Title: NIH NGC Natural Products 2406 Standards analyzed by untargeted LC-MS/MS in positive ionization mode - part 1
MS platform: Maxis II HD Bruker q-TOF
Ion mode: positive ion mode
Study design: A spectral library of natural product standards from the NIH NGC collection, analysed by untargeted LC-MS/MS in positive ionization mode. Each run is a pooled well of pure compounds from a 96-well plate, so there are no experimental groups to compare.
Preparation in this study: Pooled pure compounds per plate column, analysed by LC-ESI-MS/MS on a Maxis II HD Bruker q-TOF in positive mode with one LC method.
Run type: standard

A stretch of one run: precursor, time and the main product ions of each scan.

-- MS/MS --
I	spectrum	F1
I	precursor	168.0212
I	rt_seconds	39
m/z          intensité
79.001       312
86.015       240
91.986       357
96.024       280
100.003      630
101.999      999
108.017      653
109.012      305
110.010      255
111.997      293
131.005      265
138.021      739
139.016      738
152.001      285

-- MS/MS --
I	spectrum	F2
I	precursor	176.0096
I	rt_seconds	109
m/z          intensité
76.999       229
86.001       272
87.000       127
87.999       152
95.011       999
97.989       123
102.059      105
104.015      447
116.005      558

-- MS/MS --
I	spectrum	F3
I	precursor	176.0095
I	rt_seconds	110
m/z          intensité
86.001       441
95.011       999
96.009       129
96.888       51
104.013      233
106.999      82
116.006      280
116.994      129
125.011      274
134.982      55
136.900      62
137.043      95
138.980      108

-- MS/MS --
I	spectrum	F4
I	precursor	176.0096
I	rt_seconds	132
m/z          intensité
86.004       432
87.987       75
95.010       999
95.054       62
96.000       195
101.021      78
104.014      389
105.013      114
116.006      305
116.996      85
117.999      99
125.015      92
146.007      310

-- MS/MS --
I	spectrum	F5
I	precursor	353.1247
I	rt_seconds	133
m/z          intensité
83.043       26
91.055       53
97.031       21
119.049      537
120.053      22
121.036      29
123.044      16
129.048      16
141.019      20
147.044      999
148.049      103
152.984      22
153.053      19
244.060      17

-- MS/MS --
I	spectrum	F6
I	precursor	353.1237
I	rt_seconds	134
m/z          intensité
91.052       191
97.065       44
111.026      36
119.005      57
119.050      659
120.055      41
141.026      94
143.001      33
147.045      999
148.049      32
167.006      50
211.075      32
221.013      32
275.071      51

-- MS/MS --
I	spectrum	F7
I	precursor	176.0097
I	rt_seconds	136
m/z          intensité
77.001       183
79.025       93
85.980       124
86.005       301
86.992       103
95.009       999
96.004       216
97.994       90
104.014      721
105.015      58
116.007      527
137.960      67
146.007      149
156.984      111

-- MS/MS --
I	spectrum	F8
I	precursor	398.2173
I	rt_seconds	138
m/z          intensité
173.062      383
185.101      108
189.055      227
201.057      406
203.073      95
215.082      102
217.050      312
231.068      267
243.103      240
255.101      251
256.107      102
273.113      999
274.119      121
345.171      371

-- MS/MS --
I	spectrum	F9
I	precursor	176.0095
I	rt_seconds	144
m/z          intensité
77.990       143
86.004       512
86.993       144
95.010       999
95.999       110
104.015      929
105.014      68
107.000      76
113.068      51
116.007      109
117.998      52
125.012      50
137.004      63
146.010      425

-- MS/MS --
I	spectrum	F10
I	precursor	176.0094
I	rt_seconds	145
m/z          intensité
81.027       99
86.004       222
95.009       999
95.114       85
96.007       89
104.015      755
107.000      112
116.006      673
117.003      80
125.013      261
126.001      72
137.157      106
141.065      93
146.009      212

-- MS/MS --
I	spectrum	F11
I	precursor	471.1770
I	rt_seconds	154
m/z          intensité
173.061      518
177.062      213
200.059      150
201.058      999
203.060      329
213.064      218
215.106      165
217.049      332
225.171      192
231.066      519
236.091      415
243.101      348
273.111      337
345.182      150

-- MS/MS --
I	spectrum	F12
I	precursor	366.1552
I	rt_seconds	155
m/z          intensité
159.044      41
187.038      54
188.045      24
198.017      24
199.037      24
213.054      24
215.035      549
216.040      85
217.051      24
226.029      46
241.050      35
244.037      143
259.061      999
260.064      125

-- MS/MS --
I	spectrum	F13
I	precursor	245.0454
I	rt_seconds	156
m/z          intensité
118.045      91
131.048      120
145.022      155
146.037      124
155.047      70
160.037      75
163.008      73
188.045      72
202.024      336
203.026      84
216.028      334
217.053      74
231.051      261
245.044      999

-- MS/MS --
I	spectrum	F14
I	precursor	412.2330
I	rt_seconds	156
m/z          intensité
145.065      146
173.060      436
189.054      175
201.054      999
202.054      175
203.070      281
217.052      322
231.058      146
255.100      395
271.099      150
273.113      938
274.113      222
327.160      269
345.170      215

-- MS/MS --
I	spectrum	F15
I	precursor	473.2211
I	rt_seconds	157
m/z          intensité
173.060      294
189.055      183
201.055      506
203.071      116
217.049      193
227.108      154
231.065      246
231.102      146
243.105      158
255.105      205
273.114      999
327.160      481
345.167      264
346.173      138

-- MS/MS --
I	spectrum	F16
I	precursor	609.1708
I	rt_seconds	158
m/z          intensité
187.037      262
188.074      98
201.045      285
216.067      480
229.079      127
241.088      124
259.094      174
260.056      960
261.070      103
284.053      191
292.085      489
315.159      708
316.081      999
317.086      229

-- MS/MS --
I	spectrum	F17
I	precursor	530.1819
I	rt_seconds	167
m/z          intensité
199.038      92
216.066      93
227.058      434
230.049      40
245.068      237
248.098      60
258.078      234
260.092      798
261.094      107
442.098      47
472.142      237
473.143      52
512.174      160
530.184      999

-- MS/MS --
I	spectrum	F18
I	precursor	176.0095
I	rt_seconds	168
m/z          intensité
77.990       184
86.003       64
86.032       70
94.976       98
95.010       999
96.007       80
97.004       107
104.014      227
104.950      66
109.987      77
116.002      178
118.004      163
125.011      79
127.015      71

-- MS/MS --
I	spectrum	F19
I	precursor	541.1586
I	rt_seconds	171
m/z          intensité
171.046      98
179.084      63
197.096      138
199.039      458
200.044      61
201.053      85
213.058      58
225.088      81
252.028      113
253.088      999
254.090      219
267.049      164
282.075      974
283.080      68

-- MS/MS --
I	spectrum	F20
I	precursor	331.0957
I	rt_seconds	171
m/z          intensité
79.022       286
115.054      142
121.028      187
154.077      106
155.052      98
171.044      561
182.074      115
183.046      200
199.039      999
253.087      839
254.092      141
298.045      152
301.035      270
316.058      266

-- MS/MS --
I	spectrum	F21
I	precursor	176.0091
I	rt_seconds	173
m/z          intensité
77.985       64
86.002       145
86.994       81
90.943       79
95.009       999
100.984      52
104.015      400
116.005      289
118.939      49
125.011      57
126.997      56
138.971      52
146.006      299
156.990      48

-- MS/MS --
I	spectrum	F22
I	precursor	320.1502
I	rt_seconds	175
m/z          intensité
91.054       89
93.073       86
102.973      106
107.086      96
115.054      87
144.085      155
171.043      513
172.049      164
199.041      999
200.039      156
213.065      101
253.088      206
271.097      261
272.159      89

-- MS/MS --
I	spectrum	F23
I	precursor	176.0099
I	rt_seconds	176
m/z          intensité
76.994       53
86.009       109
86.992       189
95.010       999
95.999       213
102.954      70
104.011      333
105.012      92
109.986      52
116.008      431
125.009      186
137.075      61
146.011      83

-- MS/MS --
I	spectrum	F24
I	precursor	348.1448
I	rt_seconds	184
m/z          intensité
170.039      97
186.032      101
198.032      999
201.018      71
201.055      110
213.056      172
216.035      80
226.027      611
227.031      97
229.048      231
241.051      752
242.053      119
259.060      227
299.094      164

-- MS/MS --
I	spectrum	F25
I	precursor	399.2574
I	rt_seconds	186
m/z          intensité
79.021       999
106.073      69
119.082      78
121.100      129
135.078      82
135.114      78
145.103      72
147.117      151
159.126      69
162.137      94
183.852      65
291.230      138
293.251      77
303.230      105

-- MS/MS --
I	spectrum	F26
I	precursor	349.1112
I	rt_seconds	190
m/z          intensité
79.021       164
115.055      91
171.043      702
183.046      62
198.036      41
199.041      999
200.045      274
201.059      65
213.062      60
235.074      64
244.119      50
253.085      170
271.098      348
272.096      69

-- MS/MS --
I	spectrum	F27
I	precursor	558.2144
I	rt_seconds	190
m/z          intensité
154.071      26
167.086      32
171.044      48
175.134      38
199.039      999
200.043      165
200.851      42
225.051      29
225.091      42
253.086      287
271.096      672
272.102      125
288.129      28
289.109      128

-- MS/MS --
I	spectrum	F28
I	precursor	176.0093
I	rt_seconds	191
m/z          intensité
76.997       80
86.004       689
86.991       138
95.010       999
95.877       202
95.984       177
97.993       79
104.016      745
105.012      108
116.003      412
117.005      77
125.010      315
126.013      135
146.009      98

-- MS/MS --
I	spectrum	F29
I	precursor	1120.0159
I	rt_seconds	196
m/z          intensité
137.060      477
205.123      876
263.095      181
288.121      220
297.125      252
371.118      245
389.128      247
491.211      999
491.713      570
492.214      160
500.216      424
500.719      261
648.290      334
648.791      245

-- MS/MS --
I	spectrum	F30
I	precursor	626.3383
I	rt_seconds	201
m/z          intensité
97.027       163
127.114      77
139.077      65
145.051      78
146.886      49
165.096      48
167.071      739
168.075      50
179.073      46
215.093      302
233.104      999
332.988      45
341.192      74
359.210      141

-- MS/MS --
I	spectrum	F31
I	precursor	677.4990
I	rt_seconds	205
m/z          intensité
109.102      94
119.087      168
121.101      60
133.101      111
159.118      147
161.131      67
173.135      64
189.165      95
273.221      131
275.239      127
285.221      156
303.232      999
304.237      149
321.242      250

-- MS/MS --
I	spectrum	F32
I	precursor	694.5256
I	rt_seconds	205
m/z          intensité
123.118      111
159.118      130
189.164      94
257.220      127
273.220      112
275.235      255
285.224      254
303.234      999
304.236      103
321.243      427
339.263      171
356.280      331
357.281      140
359.216      131

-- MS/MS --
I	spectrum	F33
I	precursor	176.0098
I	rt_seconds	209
m/z          intensité
77.992       145
86.004       259
94.985       87
95.010       999
96.000       86
99.010       110
104.015      357
109.002      101
116.006      66
129.007      64
146.008      160
147.007      47

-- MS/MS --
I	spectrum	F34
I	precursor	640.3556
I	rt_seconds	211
m/z          intensité
85.067       683
97.027       239
133.100      366
145.055      327
167.073      773
168.062      140
181.089      260
229.104      122
233.074      164
233.103      999
247.126      177
373.221      254
380.204      144
488.596      156

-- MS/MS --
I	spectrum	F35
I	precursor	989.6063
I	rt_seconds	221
m/z          intensité
97.030       313
121.100      126
127.040      133
155.143      308
167.070      633
168.074      144
175.149      111
181.088      167
197.083      111
215.096      230
233.104      999
317.249      114
369.229      143
387.238      300

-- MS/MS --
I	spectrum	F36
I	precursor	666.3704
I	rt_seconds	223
m/z          intensité
83.048       235
97.028       353
127.040      177
139.076      230
145.052      91
155.143      333
167.071      999
181.085      93
233.104      807
245.103      98
247.116      100
299.185      124
317.192      118
399.240      356

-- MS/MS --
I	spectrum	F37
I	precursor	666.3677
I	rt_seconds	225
m/z          intensité
83.049       999
97.029       283
127.039      98
155.145      406
167.068      283
179.072      291
227.095      169
233.102      339
245.103      919
246.105      101
299.186      145
369.229      135
399.235      309
469.275      155

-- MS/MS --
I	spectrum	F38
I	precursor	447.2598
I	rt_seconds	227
m/z          intensité
85.029       31
99.047       45
109.029      154
127.039      999
127.111      90
128.118      37
131.071      55
145.052      41
197.081      252
198.088      39
215.092      64
285.134      137
341.198      129
342.202      58

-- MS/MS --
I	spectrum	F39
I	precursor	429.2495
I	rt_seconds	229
m/z          intensité
81.023       103
88.015       155
109.026      358
127.040      999
128.041      127
133.970      132
185.065      87
191.056      103
197.083      166
217.097      90
225.070      94
250.998      105
267.067      93
291.100      105

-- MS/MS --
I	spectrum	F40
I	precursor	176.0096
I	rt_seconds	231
m/z          intensité
85.864       102
86.005       229
95.010       999
97.996       101
104.012      232
116.007      102
125.012      115
146.007      68

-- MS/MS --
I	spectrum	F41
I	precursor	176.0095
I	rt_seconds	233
m/z          intensité
86.005       437
86.994       161
95.009       999
104.020      152
106.990      169
108.011      195
116.004      519
125.010      176
134.970      84

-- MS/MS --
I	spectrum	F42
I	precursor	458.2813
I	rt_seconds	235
m/z          intensité
95.087       23
97.064       20
208.138      22
227.064      13
237.079      33
239.173      18
279.063      18
313.165      19
387.077      21
393.192      25
422.242      13
455.861      16
458.282      999

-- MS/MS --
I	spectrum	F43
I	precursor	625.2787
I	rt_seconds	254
m/z          intensité
137.060      502
171.082      257
188.084      548
189.092      383
203.107      999
205.121      261
257.082      266
271.096      350
281.120      300
311.130      564
312.134      267
313.144      289
327.125      246
625.283      585

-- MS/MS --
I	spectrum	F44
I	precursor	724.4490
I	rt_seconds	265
m/z          intensité
82.091       76
95.084       178
97.028       334
127.036      96
141.128      999
142.129      100
155.143      473
238.157      109
251.160      80
265.077      99
299.181      80
303.179      401
373.214      88
387.185      73

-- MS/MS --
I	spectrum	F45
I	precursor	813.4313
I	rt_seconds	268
m/z          intensité
79.021       127
85.065       746
86.067       81
97.029       390
127.038      155
155.144      151
167.071      142
181.086      906
195.102      119
247.117      999
248.119      88
261.135      118
369.228      162
471.293      141

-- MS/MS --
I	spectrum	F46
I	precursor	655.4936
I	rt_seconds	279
m/z          intensité
95.087       302
107.085      351
109.101      375
119.085      548
121.101      300
135.115      309
147.117      465
149.133      382
161.134      416
291.233      670
303.232      999
305.245      511
317.245      599
321.245      379

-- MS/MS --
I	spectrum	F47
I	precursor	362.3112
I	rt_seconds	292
m/z          intensité
79.021       299
88.077       20
95.081       21
97.067       21
102.093      87
110.099      19
133.109      19
151.044      24
170.969      23
172.959      20
267.123      19
284.220      39
284.298      999
285.299      187

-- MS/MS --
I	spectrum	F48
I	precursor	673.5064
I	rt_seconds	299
m/z          intensité
107.085      46
121.103      48
135.119      54
145.102      50
149.132      59
161.109      42
187.147      77
201.167      43
243.212      67
285.221      68
303.234      999
304.238      158
305.247      101
321.245      302

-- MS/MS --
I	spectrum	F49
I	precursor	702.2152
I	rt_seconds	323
m/z          intensité
91.057       373
167.056      171
223.065      231
225.044      674
281.052      156
285.012      360
297.085      189
299.062      999
300.061      175
355.071      646
359.030      370
371.107      374
429.091      318
445.123      240

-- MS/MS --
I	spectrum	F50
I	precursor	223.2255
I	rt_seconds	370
m/z          intensité
91.054       147
92.061       165
93.068       176
94.075       265
105.073      352
106.075      162
107.084      342
108.089      480
122.105      284
124.118      200
149.133      464
150.137      999
164.151      190
206.203      208

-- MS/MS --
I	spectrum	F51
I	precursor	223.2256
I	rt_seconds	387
m/z          intensité
80.061       120
81.070       147
93.070       343
105.070      134
106.049      135
107.075      92
108.089      294
109.097      113
119.065      129
123.118      215
135.120      93
149.136      328
150.137      999
206.201      270

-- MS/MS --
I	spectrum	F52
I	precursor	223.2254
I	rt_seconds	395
m/z          intensité
79.053       116
80.061       77
81.071       233
91.043       97
91.055       144
92.061       237
105.049      105
105.064      118
107.087      87
108.088      176
122.109      133
149.133      521
150.138      999
206.201      189

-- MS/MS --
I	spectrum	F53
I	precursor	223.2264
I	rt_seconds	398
m/z          intensité
79.052       178
93.068       320
94.074       223
96.090       190
105.047      203
107.083      324
108.089      374
120.092      124
122.105      320
135.116      121
149.132      269
150.136      999
163.145      115
206.203      158

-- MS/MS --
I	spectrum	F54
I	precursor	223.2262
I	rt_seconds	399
m/z          intensité
79.058       107
81.069       124
91.056       125
93.068       254
95.059       100
108.088      147
109.062      91
110.109      95
121.110      115
122.104      199
124.116      103
135.116      136
149.132      999
150.136      785

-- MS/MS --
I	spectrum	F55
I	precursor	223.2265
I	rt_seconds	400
m/z          intensité
77.043       136
79.052       174
93.071       363
94.073       224
105.046      111
107.088      165
108.089      242
109.104      189
119.068      119
120.062      182
149.134      506
150.137      999
164.148      188
206.200      404

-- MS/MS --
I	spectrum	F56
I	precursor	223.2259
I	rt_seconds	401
m/z          intensité
91.054       168
92.059       141
93.069       206
94.075       159
95.086       244
106.078      147
107.086      400
109.064      130
122.108      127
136.120      270
149.137      195
150.135      999
206.201      254
223.227      165

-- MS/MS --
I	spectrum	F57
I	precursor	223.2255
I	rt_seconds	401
m/z          intensité
79.055       179
81.071       135
91.061       145
92.056       90
96.091       235
105.071      171
107.085      170
119.059      92
121.099      101
122.102      187
124.122      270
149.133      510
150.137      999
206.195      104

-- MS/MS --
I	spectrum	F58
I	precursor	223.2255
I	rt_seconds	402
m/z          intensité
80.058       113
91.053       267
92.056       226
93.069       318
94.072       121
105.070      299
107.085      411
108.092      350
122.106      301
136.121      155
138.114      123
149.132      872
150.137      999
206.202      346

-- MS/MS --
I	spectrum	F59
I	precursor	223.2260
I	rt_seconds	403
m/z          intensité
80.063       87
81.069       133
91.054       167
94.073       152
106.075      144
107.086      181
108.089      155
121.101      237
122.107      136
135.115      81
136.122      94
150.136      999
206.207      125
223.223      173

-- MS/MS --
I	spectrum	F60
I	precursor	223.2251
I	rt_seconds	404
m/z          intensité
81.069       146
91.053       250
92.054       147
93.071       395
105.072      256
107.085      339
108.091      440
109.103      230
133.075      136
133.100      175
149.132      371
150.137      999
206.198      294
223.225      193

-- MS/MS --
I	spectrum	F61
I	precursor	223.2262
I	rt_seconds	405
m/z          intensité
82.916       131
91.053       92
93.069       149
94.073       178
106.043      91
106.072      182
107.085      147
109.100      149
121.100      162
122.106      204
124.118      89
149.132      202
150.135      999
206.200      173

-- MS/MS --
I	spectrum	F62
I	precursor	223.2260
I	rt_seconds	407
m/z          intensité
75.983       153
79.055       151
81.072       247
91.050       281
93.068       322
105.070      207
106.048      173
107.086      339
108.088      153
123.119      141
149.135      250
150.135      999
206.198      373
223.228      186

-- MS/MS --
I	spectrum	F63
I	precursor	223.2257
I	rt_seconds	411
m/z          intensité
81.066       174
82.070       133
92.058       191
93.066       431
94.071       135
106.053      172
107.086      613
109.100      230
136.117      125
149.106      107
149.133      463
150.137      999
164.151      213
206.200      303

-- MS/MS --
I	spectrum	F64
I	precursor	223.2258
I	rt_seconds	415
m/z          intensité
77.039       105
80.057       112
93.053       112
93.068       102
105.047      115
106.053      112
106.073      168
107.085      279
120.089      165
122.086      101
123.115      229
149.134      519
150.137      999
206.197      512

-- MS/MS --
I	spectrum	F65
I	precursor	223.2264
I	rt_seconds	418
m/z          intensité
80.059       204
81.072       138
93.068       239
94.075       170
95.084       105
106.048      136
106.071      124
108.089      168
122.104      187
136.127      213
149.131      415
150.135      999
164.154      151
206.193      154

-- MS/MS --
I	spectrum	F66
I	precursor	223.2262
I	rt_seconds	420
m/z          intensité
79.053       313
83.086       113
92.059       174
93.067       164
105.044      237
107.085      120
108.090      352
109.103      193
110.108      295
119.086      222
121.098      290
124.120      218
149.135      196
150.134      999

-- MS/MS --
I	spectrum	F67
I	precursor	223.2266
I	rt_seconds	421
m/z          intensité
80.056       130
81.067       76
93.068       312
94.072       160
105.043      194
107.085      394
108.086      148
123.118      142
124.120      153
135.117      196
136.119      92
149.132      177
150.137      999
206.201      221

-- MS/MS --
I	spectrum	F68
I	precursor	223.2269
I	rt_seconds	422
m/z          intensité
77.038       134
80.058       215
81.074       127
92.056       128
93.069       244
94.070       134
96.091       124
107.083      295
108.088      285
119.088      186
121.102      312
149.133      133
150.138      999
206.199      214

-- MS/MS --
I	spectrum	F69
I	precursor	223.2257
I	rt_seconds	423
m/z          intensité
80.058       334
81.070       138
91.054       285
93.068       418
95.086       160
105.043      213
107.084      431
108.090      316
121.099      296
124.118      158
135.117      193
136.120      146
149.133      577
150.136      999

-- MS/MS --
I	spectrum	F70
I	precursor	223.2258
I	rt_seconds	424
m/z          intensité
91.052       281
92.061       92
93.073       73
94.077       93
95.086       248
105.045      100
107.084      347
108.089      164
121.099      99
122.108      122
149.135      283
150.137      999
206.199      121
223.227      137

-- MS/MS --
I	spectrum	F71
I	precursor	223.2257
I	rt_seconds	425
m/z          intensité
79.057       254
91.056       262
92.058       239
93.068       190
96.088       196
105.073      198
107.085      652
108.090      157
110.105      148
135.115      154
149.123      145
150.138      999
205.203      170
206.198      225

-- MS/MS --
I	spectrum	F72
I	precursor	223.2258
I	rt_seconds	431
m/z          intensité
92.053       134
93.072       153
94.072       120
105.070      139
107.084      356
108.086      253
109.102      180
121.101      131
124.120      218
136.119      351
149.131      474
150.139      999
206.199      366
223.227      109

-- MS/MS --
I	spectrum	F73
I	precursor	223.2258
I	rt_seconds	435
m/z          intensité
91.056       663
94.075       183
105.043      179
105.071      251
107.085      473
108.089      618
110.105      268
121.099      294
124.120      211
149.132      626
150.134      999
163.146      128
206.201      346
223.224      173

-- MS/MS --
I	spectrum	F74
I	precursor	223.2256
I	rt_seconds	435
m/z          intensité
91.053       209
94.070       231
95.088       134
103.053      112
106.048      205
106.073      114
107.085      309
109.098      253
110.106      125
149.132      422
150.137      999
163.155      117
164.153      170
206.203      249

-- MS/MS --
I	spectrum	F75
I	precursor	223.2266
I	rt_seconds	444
m/z          intensité
84.881       89
91.054       257
92.059       135
93.069       294
105.038      105
107.086      135
108.090      261
109.100      107
121.102      136
124.115      103
136.122      231
149.134      113
150.136      999
206.201      218

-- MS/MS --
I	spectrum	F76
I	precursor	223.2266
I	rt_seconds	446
m/z          intensité
79.055       166
81.071       154
93.070       125
94.074       146
95.085       178
105.043      244
107.086      582
108.089      206
121.097      142
136.123      125
149.133      499
150.137      999
151.136      184
164.155      141

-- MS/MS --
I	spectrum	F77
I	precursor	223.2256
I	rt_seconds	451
m/z          intensité
79.048       116
80.060       124
93.068       315
105.048      195
105.067      102
106.045      160
107.087      317
108.085      266
110.101      226
121.100      247
122.105      289
149.133      862
150.137      999
206.199      241

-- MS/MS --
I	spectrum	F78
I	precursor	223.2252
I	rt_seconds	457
m/z          intensité
91.053       160
92.070       138
93.069       416
94.073       177
105.044      182
105.071      240
106.047      119
107.083      273
108.087      142
109.101      174
122.100      204
136.120      144
149.130      351
150.136      999

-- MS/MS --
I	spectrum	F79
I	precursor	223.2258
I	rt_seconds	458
m/z          intensité
79.056       210
80.060       96
81.067       97
83.085       112
94.071       362
95.086       104
107.085      386
108.089      406
109.066      100
121.104      148
150.136      999
205.198      105
206.030      112
206.198      393

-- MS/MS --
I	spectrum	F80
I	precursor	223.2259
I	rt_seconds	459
m/z          intensité
81.066       133
92.058       226
93.068       378
105.043      219
105.071      197
106.074      339
107.084      225
108.089      305
121.104      184
124.122      250
149.133      628
150.136      999
206.197      663
223.226      169

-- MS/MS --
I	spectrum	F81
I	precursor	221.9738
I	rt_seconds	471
m/z          intensité
79.056       149
83.087       146
84.962       312
91.056       406
93.071       573
105.037      161
107.086      753
108.087      170
121.105      236
135.121      179
140.962      150
149.132      999
152.953      206
205.200      393
